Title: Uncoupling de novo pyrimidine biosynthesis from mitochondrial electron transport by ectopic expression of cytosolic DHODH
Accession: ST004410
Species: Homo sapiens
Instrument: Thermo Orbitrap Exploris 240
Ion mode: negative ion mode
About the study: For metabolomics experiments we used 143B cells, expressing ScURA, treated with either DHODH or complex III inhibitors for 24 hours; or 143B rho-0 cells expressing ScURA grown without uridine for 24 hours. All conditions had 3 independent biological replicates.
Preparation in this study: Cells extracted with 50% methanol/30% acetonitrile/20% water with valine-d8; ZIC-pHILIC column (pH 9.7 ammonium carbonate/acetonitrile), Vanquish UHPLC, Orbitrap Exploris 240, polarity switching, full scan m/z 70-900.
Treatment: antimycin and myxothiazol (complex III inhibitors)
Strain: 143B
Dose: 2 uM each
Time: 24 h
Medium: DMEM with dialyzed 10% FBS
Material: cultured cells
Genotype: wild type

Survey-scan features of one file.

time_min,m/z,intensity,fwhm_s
1.40,211.134,5.5e5,11
1.40,212.075,3.8e5,10
1.40,171.060,2.0e5,7
1.42,282.098,5.4e5,7
1.42,689.172,5.4e5,7
1.42,223.134,3.3e5,12
1.42,498.289,2.7e5,13
1.42,299.026,2.6e5,16
1.42,673.279,2.4e5,6
1.44,242.176,1.0e6,7
1.44,163.062,5.3e5,16
1.44,355.073,4.0e5,9
1.44,431.068,2.6e5,8
1.44,193.048,2.4e5,6
1.44,162.982,1.9e5,18
1.45,433.016,9.6e5,3
1.45,243.171,5.6e5,7
1.45,336.091,4.1e5,8
1.45,296.259,2.2e5,12
1.45,221.118,2.0e5,6
1.45,285.126,1.8e5,5
1.45,167.038,1.7e5,8
1.45,742.540,1.4e5,7
1.47,153.092,2.9e5,7
1.47,185.118,2.5e5,19
1.47,201.113,2.4e5,7
1.47,395.065,2.0e5,12
1.47,307.112,1.9e5,6
1.48,166.040,2.9e5,7
1.48,209.013,2.5e5,6
1.48,225.080,2.2e5,7
1.48,149.010,2.0e5,7
1.48,199.000,1.6e5,8
1.50,228.160,7.4e5,6
1.50,194.082,3.3e5,13
1.50,129.092,2.3e5,10
1.51,171.103,1.2e6,9
1.51,129.055,1.2e6,4
1.51,155.071,1.9e5,5
1.53,187.007,5.4e5,7
1.53,157.087,3.1e5,11
1.53,295.094,2.8e5,4
1.53,173.118,2.1e5,7
1.54,229.156,6.8e5,7
1.54,89.043,3.0e5,12
1.54,185.082,1.5e5,7
1.56,236.093,1.1e6,3
1.56,309.171,5.2e5,5
1.56,115.076,4.2e5,5
1.56,183.103,3.9e5,9
1.56,143.071,3.5e5,15
1.56,187.098,3.0e5,6
1.56,169.087,1.9e5,12
1.56,199.098,1.9e5,6
1.56,184.961,1.2e5,6
1.58,190.054,1.5e6,3
1.58,115.040,1.2e6,12
1.58,283.119,9.6e5,6
1.58,87.009,2.6e5,12
1.58,131.071,2.1e5,8
1.58,255.237,1.8e5,16
1.59,217.119,3.3e5,7
1.59,176.039,3.2e5,6
1.59,169.098,2.9e5,21
1.59,86.000,2.0e5,17
1.59,187.109,1.6e5,5
1.61,229.135,1.7e5,7
1.62,307.112,2.1e6,7
1.62,226.863,5.5e5,44
1.62,96.970,5.4e5,7
1.62,228.127,3.2e5,8
1.62,178.903,2.5e5,5
1.62,60.968,1.7e5,7
1.62,228.932,1.4e5,7
1.64,297.244,1.5e5,9
1.64,74.025,1.4e5,9
1.65,167.058,1.0e5,7
1.67,174.957,3.6e5,19
1.67,71.014,1.7e5,14
1.68,375.030,3.6e5,13
1.68,60.009,2.8e5,34
1.68,552.202,2.7e5,6
1.68,352.040,2.4e5,17
1.68,121.029,2.1e5,11
1.68,241.217,1.3e5,10
1.70,114.020,1.2e5,18
1.73,240.085,8.0e5,11
1.73,93.035,6.7e5,7
1.73,259.120,3.6e5,12
1.73,429.190,2.6e5,9
1.73,564.136,2.2e5,11
1.73,96.009,1.3e5,8
1.75,354.052,1.0e6,13
1.75,281.099,8.5e5,12
1.75,262.067,3.4e5,12
1.75,303.081,2.0e5,9
1.76,122.025,2.6e5,8
1.76,355.044,2.4e5,16
1.76,159.066,2.3e5,12
1.76,415.023,1.7e5,9
1.78,91.022,1.5e6,26
1.78,205.160,1.3e5,18
1.79,88.040,3.1e5,15
1.79,459.195,2.6e5,8
1.79,61.005,2.3e5,18
1.82,122.968,2.1e5,29
1.84,80.012,1.6e5,6
1.84,64.001,1.3e5,7
1.86,166.054,2.2e6,24
1.86,84.009,2.6e5,39
1.86,299.026,1.2e5,17
1.87,255.237,1.6e5,6
1.89,206.047,3.3e5,27
1.89,102.056,1.6e5,7
1.89,82.030,1.6e5,8
1.89,237.134,1.5e5,9
1.90,166.054,2.3e6,29
1.90,74.025,1.8e5,15
1.93,100.986,2.4e5,29
1.93,290.029,2.2e5,23
1.93,146.966,1.6e5,9
1.95,257.240,2.1e5,14
1.96,167.058,2.5e5,22
1.98,228.932,2.9e5,12
2.00,188.939,2.0e5,23
2.03,162.960,2.1e5,23
2.04,60.986,5.2e5,4
2.04,281.160,1.1e5,7
2.06,820.571,1.6e5,23
2.07,312.011,2.4e5,19
2.09,77.013,7.4e5,22
2.09,75.011,2.0e5,18
2.10,75.010,5.7e5,12
2.10,115.004,3.3e5,10
2.10,199.000,2.5e5,10
2.10,241.217,1.9e5,23
2.10,75.000,1.1e5,6
2.12,71.014,1.7e5,12
2.14,235.121,2.8e5,15
2.15,100.946,3.4e5,5
2.15,415.022,1.6e5,7
2.15,108.996,1.3e5,14
2.17,98.949,9.1e5,5
2.18,221.155,1.6e5,11
2.20,486.188,2.6e5,23
2.21,311.169,2.6e5,22
2.21,168.050,1.6e5,16
2.21,129.092,1.5e5,9
2.21,169.098,1.4e5,14
2.21,74.025,1.3e5,8
2.23,75.010,4.7e5,9
2.23,269.249,1.4e5,12
2.25,143.108,2.2e5,11
2.25,116.928,2.1e5,6
2.26,297.243,1.7e5,23
2.29,205.160,2.2e5,24
2.29,185.082,1.2e5,8
2.29,185.112,1.2e5,10
2.29,415.023,1.1e5,7
2.31,61.000,5.6e5,17
2.31,293.176,3.3e5,19
2.31,283.119,2.8e5,8
2.31,166.994,1.4e5,8
2.32,162.903,3.6e5,3
2.34,115.040,1.6e6,8
2.34,157.123,4.0e5,15
2.34,239.140,3.9e5,32
2.34,138.020,2.2e5,16
2.34,60.968,1.1e5,8
2.36,284.268,1.0e6,148
2.36,325.184,3.3e5,12
2.36,115.076,2.8e5,15
2.37,352.040,1.3e6,4
2.37,176.021,1.2e6,4
2.37,375.030,6.0e5,8
2.37,121.029,5.4e5,3
2.37,564.136,4.4e5,5
2.37,426.285,3.1e5,5
2.37,71.014,1.7e5,9
2.37,339.199,1.5e5,8
2.39,231.135,1.5e6,3
2.39,129.056,8.4e5,6
2.39,87.045,8.3e5,5
2.39,188.093,7.4e5,3
2.39,143.071,3.7e5,8
2.39,224.166,3.6e5,3
2.39,187.098,2.7e5,6
2.39,171.066,1.9e5,12
2.39,185.118,1.3e5,11
2.40,226.552,2.0e6,7
2.40,176.039,1.5e6,3
2.40,376.133,1.2e6,5
2.42,61.000,6.0e5,12
2.42,252.088,3.8e5,4
2.42,314.115,3.8e5,3
2.42,85.029,3.6e5,13
2.43,476.092,2.8e5,6
2.45,199.000,1.1e5,7
2.46,137.036,3.1e5,9
2.48,217.119,6.4e5,12
2.48,258.146,3.2e5,10
2.48,114.020,1.4e5,7
2.48,285.271,1.2e5,7
2.50,100.986,2.1e5,18
2.50,102.064,1.6e5,8
2.51,166.054,2.3e6,69
2.51,122.025,1.0e6,8
2.51,166.051,4.9e5,8
2.51,278.114,1.6e5,8
2.51,238.128,1.3e5,5
2.53,178.903,2.1e5,8
2.53,297.244,1.9e5,9
2.53,131.071,1.6e5,5
2.53,146.025,1.4e5,9
2.54,169.098,2.0e5,16
2.54,221.093,1.9e5,15
2.56,226.863,4.7e5,17
2.56,115.004,1.6e5,11
2.57,192.034,4.5e5,12
2.57,290.029,1.6e5,11
2.59,61.005,1.7e5,12
2.60,61.000,6.2e5,12
2.60,281.161,1.4e5,11
2.62,244.130,2.8e5,22
2.62,187.109,1.8e5,13
2.64,204.067,2.4e5,9
2.67,185.155,1.4e5,9
2.70,303.081,3.8e5,24
2.70,297.243,2.0e5,10
2.71,262.067,4.8e5,29
2.71,252.088,3.2e5,11
2.71,218.110,2.4e5,5
2.76,240.085,1.7e6,20
2.76,60.981,1.9e5,26
2.77,459.195,1.8e6,18
2.77,281.099,1.5e6,26
2.79,88.040,7.0e5,20
2.79,219.101,2.0e5,15
2.81,700.288,2.8e5,8
2.81,218.098,2.6e5,11
2.81,445.199,1.8e5,15
2.84,71.014,2.0e5,20
2.84,220.110,1.9e5,9
2.84,523.223,1.5e5,6
2.85,429.191,6.2e5,20
2.85,481.177,2.8e5,22
2.85,544.202,2.6e5,17
2.85,130.051,2.3e5,18
2.85,316.080,2.3e5,27
2.85,282.102,2.1e5,20
2.85,255.237,1.8e5,5
2.87,226.864,4.2e5,8
2.87,220.107,4.1e5,15
2.87,87.045,2.0e5,14
2.87,111.020,1.6e5,9
2.87,115.076,1.5e5,7
2.88,256.059,1.6e5,13
2.90,303.110,4.0e5,23
2.90,157.087,1.6e5,8
2.90,430.194,1.4e5,7
2.91,185.118,1.8e5,17
2.91,165.041,1.3e5,14
2.93,456.235,2.4e5,28
2.93,114.020,1.4e5,16
2.95,259.120,1.0e6,25
2.95,143.071,1.5e5,6
2.96,522.220,5.2e5,18
2.96,134.047,1.9e5,9
2.98,164.002,2.1e5,20
2.98,131.071,1.8e5,11
2.99,351.101,2.2e5,19
3.01,318.029,4.3e5,22
3.01,297.244,1.5e5,9
3.02,260.123,2.5e5,26
3.04,311.169,1.9e5,18
3.04,178.903,1.3e5,6
3.05,128.997,2.5e5,25
3.07,226.864,4.5e5,21
3.07,570.212,2.2e5,15
3.07,257.240,1.9e5,32
3.07,307.106,1.3e5,9
3.09,164.072,1.4e6,8
3.10,60.986,5.5e5,13
3.10,373.083,4.0e5,17
3.10,562.190,1.6e5,15
3.12,128.035,1.3e6,7
3.12,87.045,1.6e5,14
3.13,115.004,1.9e5,37
3.13,199.000,1.5e5,7
3.15,203.104,2.4e5,23
3.16,190.072,5.6e5,9
3.16,229.135,4.3e5,20
3.16,84.009,2.6e5,61
3.16,115.076,2.1e5,16
3.16,165.041,1.9e5,19
3.18,206.047,1.7e5,13
3.18,157.087,1.6e5,7
3.20,205.160,2.1e5,16
3.21,228.127,1.1e6,31
3.21,60.999,5.8e5,11
3.21,60.987,4.7e5,13
3.21,61.999,2.3e5,10
3.21,216.088,1.8e5,12
3.21,82.954,1.5e5,9
3.21,185.155,1.4e5,7
3.23,100.986,1.9e5,35
3.26,339.199,1.3e5,12
3.27,181.051,1.6e6,19
3.29,190.010,2.8e5,24
3.29,229.130,2.2e5,25
3.30,309.108,2.4e5,22
3.34,182.054,2.0e5,17
3.34,199.072,1.7e5,23
3.35,60.991,5.9e5,11
3.37,317.079,2.2e5,32
3.37,87.045,2.1e5,50
3.38,71.014,3.3e5,26
3.38,205.160,2.0e5,14
3.40,187.042,2.1e6,4
3.40,221.012,1.1e6,7
3.41,226.862,5.3e5,63
3.41,60.986,4.9e5,11
3.41,502.126,3.1e5,7
3.41,128.997,2.4e5,9
3.41,238.128,1.7e5,17
3.43,60.999,4.9e5,20
3.44,89.023,7.4e5,10
3.46,91.029,6.8e5,31
3.47,130.087,3.8e5,4
3.49,170.997,1.7e5,9
3.49,89.029,1.7e5,11
3.51,60.986,5.4e5,7
3.51,204.064,2.0e5,20
3.51,372.104,1.8e5,8
3.52,235.072,4.2e5,12
3.52,201.088,2.4e5,17
3.52,311.169,2.3e5,18
3.54,147.045,1.2e6,7
3.54,315.096,6.6e5,11
3.54,466.120,2.2e5,13
3.54,143.071,1.9e5,16
3.54,386.096,1.5e5,7
3.55,89.026,5.6e5,20
3.55,347.145,3.0e5,31
3.55,235.121,2.0e5,14
3.55,229.083,1.8e5,25
3.55,337.078,1.6e5,8
3.57,89.023,6.5e5,9
3.57,351.132,2.4e5,10
3.57,143.108,1.9e5,18
3.57,169.098,1.7e5,19
3.57,72.009,1.6e5,6
3.58,227.960,1.2e6,6
3.58,60.995,8.7e5,6
3.58,115.004,2.0e5,28
3.60,186.045,4.5e5,6
3.60,385.069,2.3e5,8
3.60,306.058,1.6e5,12
3.61,147.045,1.4e6,7
3.61,60.986,6.7e5,8
3.61,60.990,6.1e5,7
3.61,255.237,1.5e5,8
3.63,190.010,2.2e5,10
3.63,60.975,1.3e5,14
3.66,199.000,1.9e5,21
3.69,130.087,2.2e6,8
3.69,165.041,2.1e5,35
3.71,91.040,4.3e5,22
3.72,247.994,2.6e5,55
3.72,273.076,2.5e5,20
3.72,253.217,2.2e5,8
3.74,146.966,1.2e6,17
3.77,213.013,1.0e6,45
3.77,364.037,4.9e5,9
3.77,60.009,2.0e5,35
3.77,157.087,1.8e5,22
3.78,61.998,9.9e5,8
3.78,61.004,1.8e5,6
3.78,641.091,1.5e5,5
3.80,238.128,2.3e5,5
3.80,280.079,1.9e5,14
3.80,257.240,1.5e5,21
3.81,60.986,5.9e5,10
3.81,89.043,1.7e5,22
3.83,368.107,2.4e5,41
3.83,96.009,9.9e4,7
3.86,185.118,1.5e5,22
3.88,60.987,6.4e5,4
3.88,60.999,5.8e5,13
3.88,226.864,4.0e5,20
3.88,515.061,1.8e5,15
3.88,143.108,1.4e5,9
3.89,297.244,1.9e5,7
3.91,166.994,1.8e5,9
3.92,84.009,2.3e5,47
3.94,61.000,9.0e5,5
3.95,61.000,6.1e5,5
3.95,60.986,4.6e5,13
3.95,60.981,3.2e5,15
3.97,430.084,1.1e6,44
